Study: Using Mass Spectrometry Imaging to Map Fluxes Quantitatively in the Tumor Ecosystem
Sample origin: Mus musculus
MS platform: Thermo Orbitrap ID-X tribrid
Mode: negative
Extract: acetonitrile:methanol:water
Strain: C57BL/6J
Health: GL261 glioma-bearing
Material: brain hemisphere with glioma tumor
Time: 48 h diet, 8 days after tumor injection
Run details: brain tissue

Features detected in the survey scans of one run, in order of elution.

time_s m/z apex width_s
326 158.118 4.7e3 7
326 87.008 4.5e3 6
326 316.125 1.8e3 11
328 115.003 2.5e4 9
328 180.041 1.9e4 7
328 90.019 8.3e3 11
328 99.045 2.8e3 9
328 317.129 2.4e3 13
330 311.109 2.2e4 15
330 319.136 6.6e3 11
330 187.091 5.9e3 18
330 127.897 5.0e3 7
330 99.020 3.7e3 32
330 368.055 2.6e3 14
330 294.029 2.3e3 15
330 102.020 2.2e3 13
330 239.024 1.8e3 24
330 511.155 1.8e3 7
332 125.900 1.5e4 41
332 114.936 1.2e4 43
332 385.061 9.7e3 9
332 214.833 7.8e3 13
332 484.132 6.9e3 7
332 212.835 5.9e3 26
332 196.867 5.2e3 14
332 116.934 5.0e3 16
332 194.869 4.5e3 24
332 351.046 4.5e3 9
332 100.986 4.3e3 14
332 174.013 4.1e3 11
332 175.034 3.9e3 13
332 487.143 3.8e3 7
332 356.073 2.9e3 7
332 216.830 2.5e3 28
332 391.082 2.5e3 14
332 365.036 2.1e3 13
332 483.121 2.0e3 5
332 221.801 1.9e3 18
332 203.027 1.9e3 15
332 223.798 1.8e3 14
333 123.902 3.5e4 22
333 105.936 1.8e4 37
333 130.931 8.7e3 18
333 107.934 7.4e3 22
333 71.014 7.4e3 16
333 156.946 6.6e3 26
333 78.967 5.7e3 33
333 132.929 4.6e3 47
333 470.063 3.3e3 13
333 148.040 3.3e3 85
333 165.034 3.1e3 9
333 189.004 3.0e3 13
333 203.834 2.8e3 13
333 89.941 2.3e3 20
333 175.035 2.2e3 16
333 175.036 2.1e3 15
333 115.076 2.0e3 16
335 373.040 2.4e4 14
335 90.019 1.9e4 13
335 173.496 1.0e4 16
335 119.017 9.4e3 14
335 234.992 7.5e3 11
335 278.999 4.9e3 14
335 136.863 4.9e3 16
335 93.019 4.7e3 31
335 113.024 4.3e3 20
335 330.979 2.5e3 20
335 257.007 1.9e3 11
337 187.092 3.9e4 11
337 238.021 3.6e4 22
337 367.052 2.1e4 14
337 253.002 1.5e4 13
337 385.063 1.4e4 14
337 350.049 1.3e4 11
337 372.032 1.1e4 11
337 354.067 1.0e4 13
337 173.494 9.3e3 18
337 358.047 8.8e3 11
337 365.063 8.3e3 11
337 379.059 8.3e3 11
337 356.976 7.2e3 18
337 355.071 7.1e3 9
337 88.040 6.5e3 26
337 184.082 5.5e3 11
337 186.088 5.2e3 11
337 356.074 5.1e3 7
337 371.110 4.2e3 9
337 389.014 4.1e3 7
337 244.041 4.1e3 24
337 363.098 4.0e3 7
337 181.072 3.6e3 18
337 175.013 3.5e3 11
337 155.002 3.4e3 16
337 386.113 3.2e3 11
337 393.013 3.1e3 9
337 183.078 3.0e3 9
337 74.991 3.0e3 20
337 376.049 2.9e3 11
337 205.832 2.9e3 13
337 176.022 2.8e3 13
337 185.085 2.6e3 15
337 437.021 2.5e3 7
337 362.053 2.4e3 15
337 274.950 2.3e3 20
337 358.035 2.2e3 9
337 571.052 2.0e3 11
337 182.075 2.0e3 13
337 161.045 2.0e3 7
337 378.050 2.0e3 9
337 181.038 1.7e3 14
339 112.986 1.7e4 38
339 132.868 1.6e4 15
339 91.031 1.5e4 20
339 197.007 1.1e4 18
339 134.865 9.4e3 7
339 115.002 6.6e3 13
339 134.047 5.9e3 5
339 102.056 5.8e3 48
339 134.866 5.3e3 9
339 98.025 4.3e3 81
339 127.897 4.2e3 9
339 96.985 3.9e3 13
339 134.036 3.6e3 21
339 391.084 2.5e3 19
339 80.965 2.4e3 17
339 272.924 2.0e3 13
339 434.954 2.0e3 14
339 201.021 1.8e3 11
341 154.947 1.6e4 15
341 92.025 4.0e3 18
341 87.003 2.9e3 26
341 91.040 2.3e3 62
341 175.040 2.1e3 16
341 89.015 1.9e3 18
342 128.035 9.8e3 26
342 75.009 4.8e3 15
344 172.957 3.4e4 8
344 116.928 2.7e4 9
344 101.024 1.5e4 35
344 194.906 1.2e4 9
344 194.939 3.9e3 11
344 165.040 2.7e3 9
344 572.083 2.0e3 9
344 352.961 1.7e3 8
346 96.977 1.7e4 17
346 174.957 1.0e4 56
346 83.025 8.7e3 43
346 159.030 7.9e3 8
346 155.947 6.1e3 8
346 156.944 4.0e3 17
346 198.954 3.9e3 15
346 577.098 3.7e3 10
346 572.076 2.9e3 10
346 234.923 2.9e3 22
346 96.970 2.9e3 21
346 80.975 2.7e3 35
346 87.045 1.9e3 35
346 265.078 1.9e3 8
346 335.902 1.8e3 11
348 154.945 7.8e3 8
348 135.030 3.3e3 17
348 234.932 3.0e3 8
348 154.062 2.4e3 11
348 134.973 1.9e3 8
348 130.022 1.9e3 8
348 236.005 1.9e3 11
348 116.959 1.8e3 15
350 235.954 2.7e4 10
350 232.925 2.0e4 10
350 173.957 8.9e3 10
350 336.899 7.5e3 11
350 195.906 6.5e3 13
350 100.986 5.8e3 13
350 136.052 5.6e3 10
350 292.892 5.6e3 10
350 174.955 4.6e3 11
350 310.902 4.6e3 10
350 276.932 4.4e3 10
350 313.931 4.2e3 10
350 176.929 3.9e3 11
350 157.014 3.8e3 13
350 474.843 3.4e3 8
350 247.104 3.4e3 10
350 267.072 3.2e3 11
350 132.038 3.1e3 10
350 105.038 2.9e3 13
350 414.877 2.9e3 10
350 166.957 2.9e3 11
350 133.041 2.6e3 8
350 215.050 2.4e3 19
350 233.924 2.3e3 10
350 358.881 2.2e3 8
350 101.061 2.1e3 20
350 258.921 2.1e3 10
352 93.001 2.4e4 46
352 91.031 1.6e4 51
352 201.071 1.3e4 11
352 99.926 1.1e4 13
352 78.958 8.3e3 8
352 272.884 7.3e3 10
352 85.030 7.2e3 28
352 383.115 6.6e3 10
352 135.048 5.3e3 11
352 117.929 5.3e3 11
352 146.046 4.4e3 11
352 134.045 3.9e3 11
352 388.131 3.9e3 8
352 131.035 3.6e3 13
352 310.100 2.9e3 10
352 364.985 2.5e3 10
352 236.953 2.5e3 10
352 170.997 2.3e3 31
352 192.911 2.3e3 10
352 389.135 2.2e3 8
352 382.996 2.1e3 8
354 129.019 3.8e4 13
354 297.972 2.9e4 8
354 118.049 1.1e4 8
354 74.025 6.1e3 8
354 372.119 6.0e3 9
354 375.950 5.7e3 8
354 116.927 5.6e3 11
354 266.940 4.6e3 8
354 335.095 3.4e3 16
354 236.115 2.4e3 8
354 231.099 2.3e3 8
354 200.068 2.1e3 17
354 188.056 1.9e3 11
356 271.004 2.6e4 8
356 254.034 2.3e3 7
356 217.035 1.9e3 15
359 116.035 2.1e3 24
361 477.089 2.6e4 12
361 472.072 1.8e4 10
361 474.078 9.0e3 12
361 351.061 8.7e3 10
361 236.000 8.4e3 9
361 124.002 7.7e3 13
361 204.079 7.2e3 11
361 124.014 6.4e3 9
361 123.973 4.7e3 14
361 486.031 4.4e3 7
361 124.040 4.1e3 10
361 123.999 3.3e3 12
361 196.895 3.3e3 11
361 463.067 2.7e3 5
361 207.990 2.2e3 16
361 112.989 1.7e3 11
363 355.086 3.7e4 12
363 106.981 3.6e4 12
363 624.068 3.2e4 9
363 475.083 1.7e4 7
363 479.099 1.5e4 10
363 721.103 1.5e4 9
363 749.074 1.3e4 9
363 726.120 1.1e4 9
363 596.080 1.1e4 7
363 601.102 1.0e4 9
363 480.102 8.2e3 10
363 124.016 8.0e3 9
363 81.962 6.8e3 10
363 149.986 6.1e3 9
363 164.000 5.7e3 16
363 603.111 5.3e3 9
363 79.955 5.1e3 12
363 625.064 4.2e3 9
363 698.133 3.6e3 7
363 124.015 3.5e3 14
363 123.993 2.9e3 9
363 86.514 2.5e3 9
363 368.038 2.5e3 10
365 126.001 3.1e4 7
365 125.004 2.5e4 9
365 478.096 2.4e4 10
365 475.086 1.9e4 12
365 173.496 1.8e4 28
365 596.088 1.5e4 9
365 474.082 1.5e4 10
365 749.084 1.2e4 10
365 167.997 9.9e3 12
365 134.047 9.0e3 12
365 77.970 8.0e3 18
365 123.997 6.9e3 9
365 124.013 5.9e3 14
365 874.100 5.9e3 11
365 93.973 4.7e3 12
365 723.100 4.4e3 7
365 846.119 4.2e3 7
365 600.101 3.5e3 7
365 123.995 2.7e3 10
365 123.595 2.6e3 10
365 123.956 2.2e3 10
365 124.020 2.2e3 12
366 174.016 3.8e4 7
366 197.022 1.8e4 5
366 165.059 1.7e4 7
366 167.065 1.7e4 5
366 88.039 1.6e4 7
366 130.051 1.2e4 14
366 631.142 8.6e3 7
366 124.018 4.6e3 10
368 166.062 6.8e3 12
368 162.049 6.7e3 12
368 96.970 6.1e3 14
368 82.030 2.1e3 33
370 436.109 3.3e4 9
370 197.022 2.7e4 7
370 200.032 2.6e4 10
370 435.106 1.9e4 9
370 163.052 1.9e4 10
370 434.102 1.2e4 10
370 302.101 1.1e4 12
370 91.050 1.1e4 10
370 242.080 1.1e4 10
370 164.056 9.6e3 7
370 305.111 9.6e3 10
370 152.996 8.7e3 12
370 156.006 6.5e3 9
370 74.991 5.9e3 28
370 433.099 5.9e3 7
370 181.027 4.1e3 7
370 117.019 3.4e3 29
370 191.056 2.3e3 24
370 319.127 2.2e3 7
371 148.052 3.6e4 5
371 131.059 1.9e4 7
371 155.043 1.8e4 7
371 386.146 1.8e4 9
371 431.093 1.7e4 7
371 161.045 9.8e3 14
371 255.077 9.6e3 7
371 245.090 8.3e3 10
371 226.049 5.1e3 9
373 392.201 3.8e4 7
373 133.051 1.8e4 12
373 283.114 1.5e4 7
373 195.079 1.4e4 7
373 306.069 1.4e4 10
373 132.048 1.4e4 5
373 154.039 1.2e4 5
373 131.044 1.2e4 14
373 309.079 1.2e4 10
373 193.073 1.0e4 5
373 276.102 9.1e3 9
373 209.030 7.6e3 7
373 133.072 7.2e3 9
373 145.014 6.7e3 10
373 223.084 6.1e3 10
373 226.094 6.0e3 9
373 224.087 5.6e3 9
373 222.080 5.4e3 10
373 779.355 5.1e3 7
373 97.028 4.9e3 7
373 93.019 4.5e3 23
373 125.018 3.5e3 9
373 214.045 3.4e3 7
373 274.096 2.7e3 12
373 292.080 2.5e3 10
373 93.009 2.5e3 59
373 162.982 2.4e3 19
375 155.043 3.4e4 5
375 154.541 2.0e4 10
375 89.043 2.0e4 9
375 314.092 1.9e4 7
375 104.063 1.9e4 7
375 573.233 1.5e4 7
375 128.035 1.5e4 12
375 152.534 1.5e4 9
375 155.544 1.3e4 10
375 277.105 1.2e4 10
375 156.046 1.2e4 12
375 103.059 8.5e3 5
375 572.229 8.2e3 7
375 316.110 8.1e3 10
375 675.340 8.0e3 7
375 673.334 7.5e3 7
375 324.094 7.4e3 12
375 175.025 7.0e3 10
375 89.037 6.9e3 9
375 77.970 6.8e3 12
375 623.195 6.7e3 9
375 272.089 6.7e3 10
375 153.538 6.6e3 14
375 152.045 6.1e3 14
375 134.047 6.0e3 9
375 278.109 5.4e3 7
375 410.173 5.3e3 7
375 571.224 5.3e3 10
375 409.169 5.0e3 7
375 225.090 5.0e3 9
375 279.112 4.5e3 9
375 77.773 4.5e3 9
375 333.075 3.9e3 12
375 671.130 2.7e3 9
375 88.044 2.6e3 9
377 667.121 1.8e4 12
377 411.196 1.1e4 7
377 180.041 9.2e3 9
377 105.936 8.8e3 15
377 413.202 8.8e3 7
